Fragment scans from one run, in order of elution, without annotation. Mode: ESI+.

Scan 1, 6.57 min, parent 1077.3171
dominant, 60-100%	377.123
major, 25-60%	181.049 197.083 359.118
minor, 5-25%	163.039 179.070 325.089 341.122 357.101 360.120 375.107 378.129 521.157 539.170 540.193
trace, 0-5%	376.106 379.136 503.150

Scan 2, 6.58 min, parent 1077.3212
dominant, 60-100%	197.082 377.125
major, 25-60%	359.114 539.180
minor, 5-25%	163.038 179.072 181.048 325.093 341.121 357.096 360.114 375.108 378.124 521.167 540.172
trace, 0-5%	376.111 379.124 503.157

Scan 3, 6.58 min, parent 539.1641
dominant, 60-100%	179.070 197.081
major, 25-60%	163.040 181.048
minor, 5-25%	133.064 151.078 161.061 180.074 182.052 198.083
trace, 0-5%	81.070 109.064 135.083 164.047 169.087 323.097 359.116 377.123

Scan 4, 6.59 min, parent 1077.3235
dominant, 60-100%	377.122
major, 25-60%	197.081 359.116
minor, 5-25%	163.039 179.069 181.050 341.121 360.115 378.126 539.177 540.183
trace, 0-5%	198.085 325.097 342.123 357.096 379.124 521.172 717.227

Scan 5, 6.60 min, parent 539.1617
dominant, 60-100%	179.071 181.049 197.081
major, 25-60%	163.039
minor, 5-25%	133.065 151.075 161.061 180.072 198.084
trace, 0-5%	81.069 109.066 152.079 164.046 169.086 182.056 323.111 359.107

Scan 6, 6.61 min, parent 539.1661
dominant, 60-100%	179.070
major, 25-60%	163.038 181.050 197.082
minor, 5-25%	133.065 151.076 161.060 180.076 198.084
trace, 0-5%	81.070 109.063 162.066 164.043 169.082 182.054 323.111

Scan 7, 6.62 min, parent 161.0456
dominant, 60-100%	89.039
major, 25-60%	117.033
minor, 5-25%	63.022 77.037 79.054 91.057 105.044 105.071 107.045 135.044
trace, 0-5%	103.056 107.091

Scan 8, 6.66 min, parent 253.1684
dominant, 60-100%	107.085 123.117 133.102 189.164 235.168
major, 25-60%	81.071 93.072 95.086 105.071 119.088 121.101 147.115 157.101 161.096 163.112 175.114 191.142 217.159

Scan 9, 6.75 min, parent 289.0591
dominant, 60-100%	107.048 149.024 153.019 215.069
minor, 5-25%	135.045 139.035 150.030 154.021 167.037 168.037 216.073 243.068 271.067
trace, 0-5%	68.995 97.034 121.028 169.070 242.065

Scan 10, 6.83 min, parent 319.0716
dominant, 60-100%	107.049 183.030 241.049 245.079
major, 25-60%	179.035 258.055
minor, 5-25%	108.055 119.069 135.042 157.061 168.006 180.040 182.017 184.029 230.051 242.053 246.085 273.075

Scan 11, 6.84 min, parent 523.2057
dominant, 60-100%	121.101 149.095
major, 25-60%	93.070 177.053 195.064 311.146
minor, 5-25%	107.089 122.102 150.097 167.106 293.147 294.135 297.156 307.126 312.142 325.141 343.153 505.210

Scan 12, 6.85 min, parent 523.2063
dominant, 60-100%	121.102 149.097
major, 25-60%	93.069 177.057 311.147
minor, 5-25%	107.086 119.086 122.104 139.112 149.060 150.100 167.105 195.065 293.141 297.139 312.153 325.142 343.146

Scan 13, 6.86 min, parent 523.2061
dominant, 60-100%	121.101
major, 25-60%	93.070 149.097 177.054 311.149
minor, 5-25%	97.035 107.088 122.104 127.040 149.062 167.107 195.067 287.126 293.139 297.152 325.141 343.149 361.156

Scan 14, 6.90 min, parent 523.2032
dominant, 60-100%	121.101 149.096
major, 25-60%	93.070 167.109 177.056 273.075 311.145
minor, 5-25%	85.031 107.085 127.040 149.059 150.098 179.078 195.064 274.081 293.137 315.155 343.151

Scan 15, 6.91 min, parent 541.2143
dominant, 60-100%	179.070
major, 25-60%	121.100
minor, 5-25%	93.069 119.085 149.095 150.099 163.037 167.108 177.053 180.074 181.066 197.080 293.142 311.147 343.146
trace, 0-5%	122.105 127.038 195.062

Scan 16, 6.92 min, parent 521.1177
dominant, 60-100%	273.075
major, 25-60%	121.101 149.095
minor, 5-25%	85.029 93.070 99.043 127.038 149.060 153.016 167.106 177.053 227.067 255.061 274.083 293.137 311.144 325.143 343.155

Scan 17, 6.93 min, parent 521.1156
dominant, 60-100%	273.075
minor, 5-25%	85.029 93.070 109.032 121.102 127.038 139.118 149.095 153.021 167.107 177.059 195.063 227.070 255.065 274.081 293.133 311.151
trace, 0-5%	95.084

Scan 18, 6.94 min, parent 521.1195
dominant, 60-100%	273.076
minor, 5-25%	85.031 93.070 107.084 121.103 127.037 145.049 149.097 153.017 167.105 177.051 195.066 227.072 255.071 274.079 293.130 311.166 343.152

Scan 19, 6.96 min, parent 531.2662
dominant, 60-100%	219.175
minor, 5-25%	97.031 109.100 115.041 133.049 135.115 199.100 207.065 220.178 221.170 237.188 295.134

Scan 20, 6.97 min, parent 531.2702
dominant, 60-100%	219.173
minor, 5-25%	111.081 115.039 133.049 147.063 220.176 237.192
trace, 0-5%	69.036 81.067 107.101 109.101 123.113 135.116 137.100 138.142 163.112 201.166 221.201

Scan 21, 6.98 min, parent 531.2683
dominant, 60-100%	219.174
minor, 5-25%	85.028 97.027 109.099 115.039 133.052 135.113 137.092 138.108 149.050 201.162 220.178 237.191 351.218
trace, 0-5%	381.221

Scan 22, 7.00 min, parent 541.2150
dominant, 60-100%	121.101
major, 25-60%	149.096 167.108 311.149
minor, 5-25%	93.071 97.028 107.086 119.085 122.106 127.041 139.111 145.051 149.062 177.054 179.070 195.064 293.142 312.153

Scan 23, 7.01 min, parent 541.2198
dominant, 60-100%	121.102
major, 25-60%	93.070 149.095 167.108 311.148
minor, 5-25%	85.028 107.085 122.103 139.112 145.045 149.063 150.096 177.054 179.068 195.065 293.135 312.152 329.165

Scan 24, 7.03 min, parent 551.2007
dominant, 60-100%	163.040
minor, 5-25%	164.042 181.050 325.089
trace, 0-5%	151.103 182.056 209.118 220.053 227.126 303.093 307.094 325.212 326.158

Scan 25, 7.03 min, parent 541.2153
dominant, 60-100%	121.100
major, 25-60%	149.096 167.105 311.152
minor, 5-25%	75.045 93.072 107.083 119.085 139.111 145.050 149.059 168.108 177.054 191.111 195.067 293.141 294.139 312.153

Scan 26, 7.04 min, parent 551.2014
dominant, 60-100%	163.039
minor, 5-25%	164.043 181.050 325.088
trace, 0-5%	145.027 209.148 210.163 227.131 307.090 308.084 326.091

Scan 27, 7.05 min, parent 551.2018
dominant, 60-100%	163.038
minor, 5-25%	164.039 181.053 325.092
trace, 0-5%	177.047 307.078 326.079 337.064 444.204

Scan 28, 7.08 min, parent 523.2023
dominant, 60-100%	121.102
major, 25-60%	93.069 149.096 311.148
minor, 5-25%	79.054 81.032 81.068 97.026 107.086 122.105 127.041 149.060 167.072 167.106 177.055 195.067 293.137 294.141

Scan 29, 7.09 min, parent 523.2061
dominant, 60-100%	121.101
major, 25-60%	93.071 149.094 167.102
minor, 5-25%	79.054 81.032 107.087 122.106 127.038 139.111 145.047 149.054 177.053 195.064 196.071 293.136 311.152 312.157

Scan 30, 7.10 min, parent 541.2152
dominant, 60-100%	121.101
major, 25-60%	149.095 167.107 311.149
minor, 5-25%	93.070 107.085 122.105 127.041 139.112 149.058 150.099 177.053 195.064 293.139 312.153
trace, 0-5%	79.055 145.048 168.110

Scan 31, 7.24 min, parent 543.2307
dominant, 60-100%	169.123 177.054
major, 25-60%	123.117 331.179
minor, 5-25%	81.069 151.112 159.047 170.126 175.036 178.060 179.065 195.064 311.146 313.174 327.158 332.175 345.168 489.214

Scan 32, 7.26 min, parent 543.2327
dominant, 60-100%	169.122 177.055
major, 25-60%	123.117 175.039 331.174
minor, 5-25%	81.070 121.099 127.036 149.060 151.110 170.125 178.059 195.066 313.159 327.158 332.177 345.172 489.211

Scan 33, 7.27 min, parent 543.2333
dominant, 60-100%	169.121 177.054
major, 25-60%	123.118 331.176
minor, 5-25%	81.069 127.040 149.061 149.093 151.110 170.128 175.038 178.058 179.070 195.067 311.152 313.158 345.174 489.218

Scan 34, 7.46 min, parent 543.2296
dominant, 60-100%	169.122
major, 25-60%	123.117 331.177
minor, 5-25%	127.040 151.111 170.126 177.055 313.164 332.177
trace, 0-5%	81.070 95.086 141.126 149.055 178.055 187.128 295.155 345.179 489.216

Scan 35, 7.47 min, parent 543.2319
dominant, 60-100%	169.122
major, 25-60%	123.117 331.176
minor, 5-25%	81.070 124.119 127.039 149.056 151.111 170.125 177.055 187.127 195.062 313.165 332.182
trace, 0-5%	97.102 141.131 167.064 295.158

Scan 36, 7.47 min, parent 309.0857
dominant, 60-100%	163.040
minor, 5-25%	89.039 135.043 145.030 164.042
trace, 0-5%	117.034

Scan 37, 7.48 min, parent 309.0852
dominant, 60-100%	163.039
minor, 5-25%	135.043 145.031 164.042
trace, 0-5%	83.047 89.038 117.033

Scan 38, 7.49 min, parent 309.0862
dominant, 60-100%	163.039
minor, 5-25%	135.043 145.029 164.042
trace, 0-5%	117.034

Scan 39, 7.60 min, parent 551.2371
dominant, 60-100%	163.039
minor, 5-25%	164.040 177.059 179.069 181.048 195.066 197.080 209.155 303.106 325.086 325.183
trace, 0-5%	161.058 191.141 307.080

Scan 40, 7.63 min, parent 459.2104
dominant, 60-100%	211.170
major, 25-60%	135.116 175.144 193.158
minor, 5-25%	83.055 95.085 109.102 119.085 127.037 133.104 137.101 151.106 153.135 194.158 212.172

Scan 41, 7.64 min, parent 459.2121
dominant, 60-100%	211.169
major, 25-60%	109.101 135.117 175.150 193.158
minor, 5-25%	67.053 87.006 119.084 121.098 123.121 127.045 133.095 137.094 139.116 151.152 176.148 194.166 212.168

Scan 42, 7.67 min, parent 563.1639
dominant, 60-100%	255.067
major, 25-60%	417.118
minor, 5-25%	71.047 85.029 256.066 418.119
trace, 0-5%	129.054 147.063 147.090 163.034 169.126 169.161 193.114 257.074 331.190 418.180

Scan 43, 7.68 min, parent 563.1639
dominant, 60-100%	255.065
major, 25-60%	417.118
minor, 5-25%	129.053 256.070 418.124
trace, 0-5%	71.049 85.029

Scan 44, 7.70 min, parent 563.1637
dominant, 60-100%	255.065
major, 25-60%	417.118
minor, 5-25%	85.027 256.067 418.122
trace, 0-5%	71.048 129.054 147.065 257.068

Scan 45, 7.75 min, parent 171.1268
dominant, 60-100%	109.102
major, 25-60%	67.053
minor, 5-25%	77.038 79.053 81.069 83.089 91.055 93.068 107.084 110.103 135.123
trace, 0-5%	94.075

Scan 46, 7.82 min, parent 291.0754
dominant, 60-100%	163.039
minor, 5-25%	83.050 89.039 117.033 135.047 136.042 145.029 147.045 164.045
trace, 0-5%	117.066 183.082

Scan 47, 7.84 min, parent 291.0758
dominant, 60-100%	163.039
minor, 5-25%	117.034 135.044 145.029 164.038
trace, 0-5%	83.051 89.037

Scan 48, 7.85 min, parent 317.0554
dominant, 60-100%	302.041
minor, 5-25%	303.047
trace, 0-5%	163.033 274.052

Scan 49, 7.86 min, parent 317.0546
dominant, 60-100%	302.043
minor, 5-25%	303.046
trace, 0-5%	304.047

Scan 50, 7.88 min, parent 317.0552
dominant, 60-100%	302.043
minor, 5-25%	303.046
trace, 0-5%	274.045 304.049

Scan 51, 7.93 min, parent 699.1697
dominant, 60-100%	163.041
major, 25-60%	325.091
minor, 5-25%	164.045 177.056 181.054 195.064 215.067 321.224
trace, 0-5%	177.126 326.090 326.149 347.062

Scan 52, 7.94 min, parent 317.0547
dominant, 60-100%	302.042
minor, 5-25%	303.045
trace, 0-5%	301.032

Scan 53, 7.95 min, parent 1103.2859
dominant, 60-100%	317.069
major, 25-60%	309.096
minor, 5-25%	291.082 310.094 318.067
trace, 0-5%	223.977

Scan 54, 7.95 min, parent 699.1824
dominant, 60-100%	163.041
major, 25-60%	177.056
minor, 5-25%	164.044 167.089 181.046 325.087 325.127 326.091 340.093

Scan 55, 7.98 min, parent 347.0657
dominant, 60-100%	169.013 241.048
major, 25-60%	213.055 269.049
minor, 5-25%	77.039 103.054 131.049 139.000 145.063 150.999 166.998 170.018 181.016 185.060 242.051 259.053 270.050 287.056

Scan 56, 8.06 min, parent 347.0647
dominant, 60-100%	169.013 241.050
major, 25-60%	213.053 269.046
minor, 5-25%	91.052 103.056 107.051 131.048 139.002 150.998 166.999 171.044 181.014 185.065 231.063 242.060 259.057 270.050

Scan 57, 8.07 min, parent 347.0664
dominant, 60-100%	169.012 241.049
major, 25-60%	103.054 213.055 269.047
minor, 5-25%	91.054 105.036 107.048 131.051 147.044 166.996 171.041 181.010 223.040 231.070 242.053 270.056 287.055

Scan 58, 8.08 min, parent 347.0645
dominant, 60-100%	169.014 241.051
major, 25-60%	103.054 213.053 269.044
minor, 5-25%	68.998 91.055 131.049 139.003 166.996 170.016 181.012 185.057 225.052 231.070 242.053 259.051 270.048

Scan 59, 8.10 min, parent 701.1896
dominant, 60-100%	163.039
minor, 5-25%	164.042 179.072 181.051 307.088 325.091
trace, 0-5%	79.065 197.077 326.100 359.116 359.155 503.167 641.198

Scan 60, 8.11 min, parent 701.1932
dominant, 60-100%	163.039
minor, 5-25%	164.043 179.071 181.046 197.084 325.093
trace, 0-5%	180.071 307.085 326.095 359.107

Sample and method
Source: Eremophila flaccida
Acquired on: micrOTOF-Q II
Preparation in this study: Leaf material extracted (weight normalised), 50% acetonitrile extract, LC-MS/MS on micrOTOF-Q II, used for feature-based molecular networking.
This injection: setting: eremean; material: leaf extract; phylogenetic clade: h11
Project: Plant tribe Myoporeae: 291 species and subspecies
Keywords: Eremophila, Scrophulariaceae, Myoporeae, diterpenoid, serrulatane, viscidane
MassIVE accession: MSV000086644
